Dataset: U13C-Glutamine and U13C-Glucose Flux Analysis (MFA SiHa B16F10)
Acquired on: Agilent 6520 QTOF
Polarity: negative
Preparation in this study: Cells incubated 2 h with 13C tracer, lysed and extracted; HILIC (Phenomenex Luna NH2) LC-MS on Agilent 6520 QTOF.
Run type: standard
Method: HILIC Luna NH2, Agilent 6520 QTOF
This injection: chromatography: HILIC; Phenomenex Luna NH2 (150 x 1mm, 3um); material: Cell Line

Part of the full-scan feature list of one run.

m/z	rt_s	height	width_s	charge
272.104	1970	9.8e2	25	-
407.154	1970	7.3e2	33	-
291.104	1971	1.2e3	27	-
264.009	1971	8.2e2	19	-
194.938	1973	1.6e3	12	-
150.933	1975	9.9e2	46	-
285.046	1978	1.8e3	56	-
600.236	1978	8.6e2	60	-
352.856	1979	1.4e3	59	-
442.138	1979	9.2e2	37	-
249.028	1980	1.5e3	6	-
334.143	1980	1.0e3	47	-
175.162	1980	7.5e2	96	-
325.025	1982	1.2e3	9	-
409.234	1982	1.0e3	15	-
312.905	1982	9.4e2	46	-
212.077	1982	8.3e2	11	-
152.931	1983	8.6e2	19	-
194.934	1984	1.8e3	5	-
287.909	1984	8.4e2	40	-
727.993	1986	7.7e2	102	-
277.120	1986	7.5e2	5	-
393.286	1989	8.2e2	12	-
209.066	1989	8.2e2	22	-
958.972	1990	1.2e3	88	-
409.241	1990	9.2e2	22	-
272.100	1996	8.5e2	18	-
519.108	1996	7.4e2	41	-
439.111	1997	1.1e3	48	-
442.133	1997	7.7e2	23	-
267.147	1998	7.5e2	15	-
209.069	1999	1.0e3	15	-
291.100	2000	9.0e2	35	-
241.217	2001	9.6e2	11	-
439.115	2001	8.8e2	11	-
194.937	2002	1.7e3	18	-
465.157	2002	1.7e3	51	-
334.148	2002	8.4e2	8	-
277.119	2005	8.7e2	9	-
195.036	2005	8.2e2	21	-
